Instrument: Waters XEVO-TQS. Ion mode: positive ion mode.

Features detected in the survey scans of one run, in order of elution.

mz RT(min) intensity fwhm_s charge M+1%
113.833 3.79 3.0e6 53 - -
283.148 3.79 2.6e6 49 - -
101.088 3.79 2.0e6 12 - -
294.354 3.79 1.9e6 22 - -
237.235 3.79 1.7e6 12 - -
326.818 3.82 2.4e6 37 - -
324.897 3.82 2.2e6 12 - -
73.549 3.82 2.2e6 12 - -
237.171 3.82 2.2e6 45 - -
324.577 3.82 2.2e6 24 - -
149.824 3.82 2.1e6 20 - -
311.194 3.86 3.1e6 53 - -
282.892 3.86 2.9e6 43 - -
311.002 3.86 2.6e6 57 - -
253.052 3.86 2.4e6 16 - -
310.810 3.86 1.6e6 14 - -
295.827 3.86 1.6e6 12 - -
131.060 3.89 2.8e6 18 - -
344.234 3.89 2.4e6 18 - -
223.980 3.89 2.4e6 10 - -
325.025 3.89 2.3e6 37 - -
69.130 3.89 2.0e6 12 - -
178.770 3.89 2.0e6 16 - -
177.169 3.93 3.1e6 71 - -
198.814 3.93 3.1e6 33 - -
219.049 3.93 2.9e6 43 - -
221.739 3.93 2.8e6 47 - -
176.849 3.93 2.5e6 41 - -
194.779 3.93 2.4e6 16 - -
239.028 3.93 2.2e6 18 - -
199.070 3.96 3.1e6 73 - -
219.369 3.96 2.7e6 16 - -
149.888 3.96 2.5e6 43 - -
148.223 3.96 2.4e6 20 - -
236.659 3.99 2.8e6 43 - -
179.282 3.99 2.7e6 47 - -
177.553 3.99 2.7e6 80 - -
160.583 3.99 2.6e6 10 - -
296.339 3.99 2.1e6 14 - -
114.153 4.03 3.6e6 71 - -
171.533 4.03 3.4e6 16 - -
142.908 4.03 2.4e6 22 - -
194.907 4.03 2.0e6 22 - -
234.930 4.06 3.2e6 145 - -
217.320 4.06 3.0e6 16 - -
326.946 4.06 2.9e6 24 - -
311.258 4.06 2.7e6 12 - -
283.404 4.06 2.5e6 14 - -
237.043 4.06 2.0e6 10 - -
311.322 4.10 3.1e6 51 - -
216.744 4.10 2.7e6 20 - -
138.937 4.10 2.5e6 31 - -
129.203 4.10 2.2e6 47 - -
69.002 4.10 2.1e6 18 - -
161.351 4.13 3.6e6 98 - -
160.775 4.13 3.2e6 94 - -
237.107 4.13 2.9e6 18 - -
128.947 4.13 2.7e6 41 - -
129.267 4.13 2.4e6 14 - -
251.003 4.13 2.4e6 16 - -
224.172 4.13 2.1e6 18 - -
177.297 4.16 3.3e6 22 - -
292.561 4.16 2.5e6 27 - -
283.532 4.16 2.2e6 16 - -
117.867 4.16 1.9e6 20 - -
147.647 4.16 1.8e6 16 - -
281.483 4.20 3.1e6 53 - -
193.691 4.20 3.0e6 27 - -
178.962 4.20 3.0e6 51 - -
224.236 4.20 2.8e6 33 - -
161.415 4.20 2.5e6 29 - -
326.690 4.20 2.4e6 12 - -
219.305 4.20 2.3e6 24 - -
158.277 4.20 1.8e6 12 - -
224.300 4.23 3.9e6 22 - -
326.882 4.23 3.7e6 45 - -
170.637 4.23 2.4e6 22 - -
218.729 4.23 2.4e6 18 - -
199.006 4.27 3.0e6 49 - -
193.755 4.27 2.6e6 18 - -
216.808 4.27 2.5e6 14 - -
238.964 4.30 2.9e6 10 - -
128.690 4.30 2.6e6 33 - -
118.316 4.30 2.6e6 22 - -
147.583 4.30 2.5e6 14 - -
221.291 4.30 1.8e6 16 - -
158.213 4.33 2.7e6 22 - -
149.760 4.33 2.6e6 20 - -
327.266 4.33 2.4e6 35 - -
171.533 4.33 2.1e6 18 - -
223.916 4.37 2.3e6 16 - -
281.547 4.37 2.1e6 31 - -
118.060 4.40 4.2e6 16 - -
128.755 4.40 3.4e6 14 - -
176.913 4.40 2.9e6 124 - -
199.390 4.40 2.8e6 114 - -
234.674 4.40 2.5e6 20 - -
195.356 4.44 3.0e6 43 - -
239.093 4.44 2.3e6 12 - -
222.443 4.47 3.8e6 65 - -
326.754 4.47 3.0e6 14 - -
239.221 4.47 2.6e6 29 - -
195.420 4.47 2.1e6 24 - -
73.549 4.47 1.8e6 14 - -
179.346 4.50 2.8e6 22 - -
453.339 4.50 2.7e6 16 - -
310.938 4.50 2.4e6 31 - -
222.315 4.54 4.5e6 84 - -
113.961 4.54 3.4e6 86 - -
295.763 4.54 3.3e6 22 - -
74.446 4.54 2.7e6 31 - -
129.011 4.54 2.6e6 45 - -
73.613 4.57 3.8e6 90 - -
295.699 4.57 3.6e6 106 - -
114.089 4.57 3.3e6 124 - -
326.690 4.57 2.6e6 20 - -
327.074 4.61 4.3e6 41 - -
222.123 4.61 4.0e6 51 - -
179.282 4.61 3.1e6 14 - -
282.828 4.61 3.1e6 12 - -
198.942 4.61 3.0e6 18 - -
239.157 4.61 2.7e6 20 - -
56.065 4.61 2.5e6 18 - -
324.705 4.61 2.4e6 22 - -
217.448 4.61 2.1e6 39 - -
199.262 4.64 3.9e6 82 - -
200.222 4.64 3.1e6 12 - -
294.354 4.64 2.8e6 12 - -
294.482 4.64 2.8e6 20 - -
148.543 4.64 2.5e6 41 - -
311.450 4.64 2.0e6 41 - -
178.450 4.67 6.5e6 110 - -
200.158 4.67 3.5e6 8 - -
181.139 4.67 3.5e6 14 - -
322.848 4.67 3.1e6 14 - -
179.154 4.67 2.9e6 12 - -
198.814 4.67 2.8e6 20 - -
113.769 4.67 2.5e6 24 - -
195.099 4.71 3.5e6 29 - -
150.208 4.71 3.3e6 16 - -
216.936 4.71 3.3e6 71 - -
266.948 4.71 3.2e6 14 - -
194.907 4.74 3.3e6 31 - -
193.755 4.74 2.8e6 8 - -
178.642 4.74 2.8e6 82 - -
227.502 4.78 4.6e6 96 - -
234.866 4.78 4.0e6 37 - -
199.006 4.78 3.6e6 24 - -
217.000 4.78 3.6e6 45 - -
327.138 4.78 2.8e6 39 - -
326.946 4.81 3.8e6 18 - -
87.831 4.81 3.8e6 173 - -
221.867 4.81 3.5e6 73 - -
327.330 4.81 3.2e6 12 - -
160.647 4.81 3.1e6 133 - -
222.059 4.84 4.9e6 51 - -
160.775 4.84 3.5e6 20 - -
325.217 4.84 2.9e6 35 - -
295.955 4.84 2.8e6 14 - -
160.583 4.84 2.7e6 14 - -
237.684 4.88 6.8e6 69 - -
238.324 4.88 4.6e6 53 - -
147.583 4.88 4.4e6 47 - -
222.315 4.88 3.9e6 10 - -
177.361 4.88 3.5e6 104 - -
181.075 4.88 3.1e6 18 - -
74.446 4.88 3.0e6 8 - -
129.203 4.88 2.9e6 18 - -
194.779 4.88 2.9e6 22 - -
217.128 4.91 4.6e6 53 - -
283.276 4.91 3.5e6 37 - -
113.833 4.91 3.4e6 22 - -
234.610 4.91 3.1e6 29 - -
217.192 4.95 4.1e6 41 - -
171.533 4.95 3.7e6 16 - -
222.251 4.95 3.6e6 106 - -
324.449 4.95 3.5e6 18 - -
217.384 4.95 3.2e6 20 - -
216.808 4.95 3.2e6 35 - -
150.016 4.95 3.1e6 77 - -
325.025 4.98 4.7e6 43 - -
267.012 4.98 4.5e6 22 - -
217.064 4.98 4.3e6 41 - -
117.867 4.98 4.2e6 49 - -
150.144 4.98 3.9e6 143 - -
311.194 4.98 3.6e6 10 - -
117.931 4.98 3.6e6 51 - -
311.450 4.98 3.5e6 10 - -
165.129 4.98 3.0e6 14 - -
195.035 4.98 3.0e6 92 - -
236.659 5.01 7.5e6 35 - -
88.215 5.01 5.7e6 41 - -
171.469 5.01 4.3e6 59 - -
239.221 5.01 4.2e6 16 - -
158.021 5.01 4.2e6 37 - -
235.122 5.01 3.7e6 69 - -
267.396 5.01 3.5e6 16 - -
311.386 5.01 3.2e6 45 - -
238.900 5.01 3.2e6 35 - -
235.955 5.05 2.9e7 84 - -
